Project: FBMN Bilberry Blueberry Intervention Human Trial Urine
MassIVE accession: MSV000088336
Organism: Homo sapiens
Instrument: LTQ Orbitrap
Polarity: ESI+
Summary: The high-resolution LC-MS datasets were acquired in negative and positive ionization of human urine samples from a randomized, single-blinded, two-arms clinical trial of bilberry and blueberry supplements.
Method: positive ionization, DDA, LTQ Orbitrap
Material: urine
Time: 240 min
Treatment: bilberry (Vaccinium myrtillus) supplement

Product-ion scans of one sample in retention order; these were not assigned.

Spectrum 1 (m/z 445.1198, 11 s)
429.089;100% / 409.428;7%
409.349;9% / 383.817;8%
359.033;7% / 352.976;12%
343.322;13% / 341.250;8%
341.183;12% / 341.143;53%
318.081;8% / 306.021;6%
270.236;11% / 262.853;13%
260.092;7% / 128.924;6%
128.902;6% / 128.880;13%
128.834;17% / 120.107;12%

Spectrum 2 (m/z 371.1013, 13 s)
355.070;100% / 348.921;10%
343.323;17% / 341.144;49%
318.271;10% / 318.095;10%
317.944;7% / 270.271;9%
270.221;12% / 262.854;15%
172.946;7% / 170.971;7%
131.029;7% / 128.911;9%
128.866;14% / 128.849;7%
120.120;11% / 120.106;8%
117.152;6%

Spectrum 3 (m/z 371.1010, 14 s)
355.070;100% / 353.001;9%
348.935;9% / 343.322;13%
341.250;7% / 341.185;10%
341.137;45% / 318.188;6%
318.066;10% / 270.270;9%
262.856;16% / 254.806;6%
222.188;6% / 172.972;7%
128.886;8% / 128.840;11%
128.825;11%

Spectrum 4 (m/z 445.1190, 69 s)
429.089;100% / 381.283;6%
359.033;6% / 348.910;9%
343.342;15% / 341.251;7%
341.139;48% / 341.018;10%
317.947;7% / 262.871;14%
261.290;6% / 250.021;6%
222.998;6% / 143.027;9%
133.989;6% / 128.897;7%
128.870;7% / 128.853;9%
120.106;7%

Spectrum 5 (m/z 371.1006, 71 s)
355.070;100% / 352.924;16%
348.902;8% / 343.317;14%
341.201;20% / 341.161;29%
341.121;32% / 341.024;10%
318.195;9% / 318.087;14%
317.875;8% / 270.208;20%
262.853;10% / 172.936;8%
170.962;8% / 128.928;8%
128.887;9% / 128.861;10%
128.841;9% / 128.829;14%
120.095;17% / 94.890;11%

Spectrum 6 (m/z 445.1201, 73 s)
438.331;6% / 429.089;100%
409.336;9% / 363.288;6%
359.031;10% / 352.931;9%
348.915;8% / 343.314;11%
341.168;44% / 341.121;8%
341.022;9% / 318.180;10%
318.101;7% / 318.049;9%
281.101;6% / 270.220;12%
262.851;13% / 210.181;5%
172.934;8% / 128.872;9%
120.097;7%

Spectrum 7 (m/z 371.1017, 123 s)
355.070;100% / 353.020;6%
352.940;7% / 348.912;8%
343.321;7% / 343.292;7%
341.138;33% / 341.087;5%
337.405;4% / 318.194;7%
318.101;5% / 318.021;7%
283.685;21% / 270.274;5%
270.235;6% / 262.855;8%
262.838;6% / 156.880;5%
128.975;4% / 128.941;5%
128.932;6% / 128.884;8%
128.874;5% / 128.859;7%
128.848;7% / 128.831;9%
120.114;5% / 94.902;4%

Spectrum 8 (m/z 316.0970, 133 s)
283.321;4% / 270.229;9%
262.843;7% / 219.085;3%
213.070;15% / 203.048;100%
185.811;3% / 175.149;3%
172.950;3% / 168.219;4%
128.970;4% / 128.930;5%
128.912;4% / 128.896;4%
128.884;5% / 128.871;6%
128.850;6% / 128.827;3%
122.101;2% / 120.106;4%
94.899;4%

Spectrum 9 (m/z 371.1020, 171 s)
355.070;100% / 352.952;7%
348.924;5% / 343.323;10%
341.220;6% / 341.115;35%
341.060;6% / 318.289;6%
317.966;5% / 270.227;13%
262.859;9% / 242.761;4%
211.074;4% / 128.956;5%
128.913;5% / 128.867;12%
128.844;4% / 128.825;7%
120.103;7% / 116.862;4%
94.894;9%

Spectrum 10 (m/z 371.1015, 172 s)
355.070;100% / 352.970;12%
348.913;5% / 343.323;14%
341.232;5% / 341.127;26%
341.094;25% / 340.998;7%
326.931;5% / 318.297;5%
318.183;8% / 318.058;6%
317.978;6% / 310.810;5%
270.819;5% / 270.241;11%
262.859;12% / 192.777;5%
172.084;5% / 128.934;7%
128.923;7% / 128.903;5%
128.889;6% / 128.876;11%
128.853;6% / 128.167;5%
120.107;7% / 94.898;6%

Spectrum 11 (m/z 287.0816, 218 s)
262.844;5% / 262.821;3%
177.067;100% / 143.030;3%
143.021;5% / 139.025;2%
128.977;2% / 128.936;4%
128.919;3% / 128.894;4%
128.876;4% / 128.870;4%
128.855;4% / 124.123;2%
106.903;2% / 85.020;3%

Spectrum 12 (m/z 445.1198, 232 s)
429.089;100% / 419.026;7%
409.970;7% / 353.228;8%
353.153;8% / 348.935;9%
343.312;13% / 341.237;9%
341.186;9% / 341.131;48%
341.020;21% / 336.770;6%
318.057;11% / 318.001;12%
315.369;7% / 306.328;6%
262.848;14% / 193.142;5%
173.076;8% / 160.871;5%
153.964;6% / 143.053;6%
128.883;8% / 128.854;8%
128.834;11% / 112.904;6%

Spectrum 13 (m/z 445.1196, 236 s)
429.089;100% / 359.030;12%
353.198;7% / 348.922;10%
343.303;14% / 341.230;10%
341.191;16% / 341.134;27%
341.031;6% / 332.923;5%
318.201;8% / 318.043;9%
318.018;7% / 307.681;11%
262.842;12% / 143.033;13%
129.020;6% / 128.936;12%
128.893;10% / 128.861;6%
128.827;15%

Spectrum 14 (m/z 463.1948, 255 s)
454.716;8% / 446.128;8%
353.043;9% / 348.928;9%
343.318;16% / 341.213;10%
341.103;45% / 341.061;12%
318.209;8% / 318.109;7%
287.161;100% / 282.253;6%
268.899;6% / 262.856;11%
192.786;6% / 191.770;8%
191.104;31% / 156.981;6%
144.929;7% / 143.027;8%
128.978;8% / 128.973;8%
128.916;8% / 128.903;15%
128.882;8% / 128.867;12%
128.826;12% / 120.128;9%

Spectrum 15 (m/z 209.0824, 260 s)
191.070;100% / 149.060;39%
120.108;13% / 54.035;13%
54.023;14% / 54.012;17%
54.009;13% / 54.000;23%
53.995;14% / 53.989;22%
53.978;22% / 53.974;16%
53.972;15% / 53.967;15%
53.963;32% / 53.959;30%
53.955;20% / 53.952;13%
53.950;15% / 53.947;34%
53.940;32% / 53.938;36%
53.936;36% / 53.930;27%
53.925;24% / 53.923;27%
53.919;21% / 53.914;12%

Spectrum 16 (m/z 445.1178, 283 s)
429.089;54% / 410.035;4%
409.766;5% / 385.111;20%
383.852;5% / 367.103;27%
353.319;5% / 353.305;5%
343.307;10% / 341.180;7%
341.136;32% / 341.074;6%
341.015;6% / 330.769;5%
320.134;11% / 318.289;4%
318.160;5% / 308.136;15%
262.843;8% / 261.994;5%
239.781;6% / 209.081;100%
191.961;4% / 143.176;4%
128.949;7% / 128.906;7%
128.882;6% / 128.861;10%

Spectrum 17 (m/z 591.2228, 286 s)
572.752;23% / 515.398;5%
474.941;8% / 467.291;27%
430.024;5% / 412.036;100%
407.134;15% / 370.817;6%
348.939;9% / 343.317;12%
341.140;37% / 341.030;6%
340.047;9% / 318.132;10%
317.966;5% / 310.039;7%
308.014;7% / 296.077;5%
283.685;22% / 262.854;9%
252.083;5% / 239.808;8%
192.806;5% / 191.979;9%
167.207;4% / 167.196;4%

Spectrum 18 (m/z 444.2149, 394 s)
433.874;4% / 353.191;19%
343.309;11% / 341.319;5%
341.154;36% / 341.100;9%
318.299;6% / 318.233;6%
318.023;5% / 309.935;5%
283.880;5% / 283.794;4%
265.144;100% / 262.846;10%
251.127;16% / 247.133;45%
233.117;7% / 192.769;7%
173.065;11% / 151.075;13%
143.029;11% / 128.977;4%
128.931;10% / 128.897;7%
128.885;9% / 128.869;12%
128.844;13% / 128.828;7%

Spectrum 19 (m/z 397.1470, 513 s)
353.001;4% / 348.940;4%
343.311;6% / 341.267;4%
341.214;5% / 341.157;25%
341.106;4% / 325.126;100%
318.309;4% / 318.212;3%
318.164;3% / 262.849;8%
242.042;4% / 234.275;3%
207.031;3% / 129.066;3%
129.025;3% / 129.007;3%
128.977;4% / 128.965;3%
128.947;7% / 128.914;9%
128.872;7% / 128.851;3%

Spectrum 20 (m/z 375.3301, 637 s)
363.816;5% / 352.945;10%
348.913;6% / 343.303;11%
341.224;32% / 341.171;7%
341.119;6% / 318.717;5%
313.237;100% / 280.958;4%
270.225;12% / 262.842;9%
228.901;5% / 211.206;26%
192.834;6% / 192.779;8%
172.947;6% / 156.866;5%
129.083;5% / 129.039;7%
129.008;6% / 128.992;5%
128.984;7% / 128.971;8%
128.949;5% / 128.929;9%
120.100;11% / 94.894;9%

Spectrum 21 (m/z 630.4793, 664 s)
613.452;100% / 582.948;3%
571.761;8% / 525.394;3%
480.778;3% / 480.430;3%
474.932;4% / 467.320;3%
467.264;9% / 467.206;3%
459.278;10% / 343.298;5%
341.203;19% / 332.858;3%
318.839;3% / 318.676;3%
296.716;2% / 287.260;6%
270.250;4% / 265.164;3%
262.835;4% / 243.233;4%
193.096;3% / 192.940;6%
192.883;3% / 192.862;6%
192.817;4% / 172.961;3%

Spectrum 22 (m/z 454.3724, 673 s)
437.347;100% / 415.675;3%
409.322;5% / 366.351;3%
363.788;6% / 352.938;7%
343.299;5% / 341.267;3%
341.214;22% / 318.656;3%
318.367;3% / 270.220;8%
262.838;5% / 192.981;3%
192.829;5% / 192.810;4%
172.941;3% / 142.927;4%
129.116;3% / 129.095;3%
129.072;4% / 129.039;3%
129.024;6% / 128.970;7%
128.952;4% / 128.940;5%
128.929;4% / 120.098;6%

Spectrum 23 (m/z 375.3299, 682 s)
348.916;10% / 343.311;18%
341.347;7% / 341.297;8%
341.236;43% / 318.971;6%
313.237;100% / 262.847;15%
211.205;23% / 192.939;10%
192.921;10% / 192.861;14%
192.837;9% / 192.801;14%
170.970;7% / 166.207;6%
150.043;6% / 143.020;6%
142.956;6% / 129.139;11%
129.095;12% / 129.062;11%
129.042;8% / 129.031;14%
129.023;11% / 128.989;12%
128.977;9% / 128.936;6%

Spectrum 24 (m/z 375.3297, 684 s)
343.302;15% / 341.229;46%
341.174;15% / 313.237;100%
270.300;9% / 262.846;14%
230.942;8% / 211.205;18%
193.119;9% / 192.978;8%
192.969;8% / 192.940;8%
192.886;13% / 192.862;7%
192.846;9% / 192.829;12%
192.808;10% / 192.795;15%
192.775;9% / 143.039;8%
129.151;7% / 129.110;11%
129.059;13% / 129.019;7%
129.005;14% / 128.985;9%
128.964;13% / 120.111;8%
